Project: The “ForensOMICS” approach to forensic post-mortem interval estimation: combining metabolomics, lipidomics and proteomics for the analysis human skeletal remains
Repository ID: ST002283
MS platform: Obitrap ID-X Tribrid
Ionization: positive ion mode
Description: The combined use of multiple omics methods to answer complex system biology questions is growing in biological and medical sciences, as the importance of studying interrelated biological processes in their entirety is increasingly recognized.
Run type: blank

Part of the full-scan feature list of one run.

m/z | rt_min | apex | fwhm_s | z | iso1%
629.503 | 7.71 | 3.8e5 | 5 | - | -
642.112 | 7.71 | 2.8e5 | 5 | 3 | 90
524.416 | 7.71 | 2.4e5 | 4 | - | -
705.514 | 7.71 | 2.3e5 | 5 | - | -
931.635 | 7.71 | 1.9e5 | 5 | 2 | 125
990.179 | 7.71 | 1.8e5 | 7 | - | -
558.447 | 7.71 | 1.8e5 | 6 | - | -
492.455 | 7.71 | 1.7e5 | 17 | - | -
594.509 | 7.71 | 5.1e5 | 3 | 1 | 51
566.478 | 7.71 | 2.0e5 | 3 | - | -
748.570 | 7.71 | 1.8e5 | 9 | - | -
613.182 | 7.72 | 4.0e5 | 4 | - | -
539.719 | 7.72 | 3.8e5 | 4 | - | -
627.102 | 7.72 | 3.1e5 | 4 | - | -
525.043 | 7.72 | 2.7e5 | 7 | - | -
378.322 | 7.72 | 2.0e5 | 7 | - | -
656.787 | 7.72 | 1.8e5 | 2 | - | -
910.124 | 7.72 | 2.4e5 | 2 | - | -
583.745 | 7.73 | 3.1e5 | 3 | - | -
740.038 | 7.73 | 2.0e5 | 3 | - | -
519.712 | 7.75 | 3.1e5 | 1 | - | -
510.366 | 7.76 | 2.1e5 | 4 | - | -
627.771 | 7.76 | 1.7e5 | 5 | - | -
607.764 | 7.78 | 4.3e5 | 1 | - | -
762.051 | 7.78 | 1.8e5 | 3 | - | -
651.122 | 7.79 | 3.6e5 | 1 | - | -
504.368 | 7.79 | 3.0e5 | 1 | - | -
564.072 | 7.79 | 2.7e5 | 5 | - | -
909.622 | 7.79 | 1.8e5 | 6 | - | -
586.451 | 7.79 | 1.8e5 | 5 | - | -
483.879 | 7.80 | 5.1e5 | 5 | - | -
946.654 | 7.80 | 1.9e5 | 6 | - | -
504.702 | 7.80 | 1.8e5 | 5 | - | -
534.721 | 7.80 | 1.8e5 | 3 | - | -
923.327 | 7.81 | 2.3e5 | 4 | 1 | 55
1229.874 | 7.81 | 1.7e5 | 4 | - | -
463.343 | 7.81 | 2.7e5 | 4 | - | -
441.330 | 7.81 | 2.6e5 | 3 | - | -
881.116 | 7.81 | 2.4e5 | 6 | - | -
932.137 | 7.82 | 2.4e5 | 4 | - | -
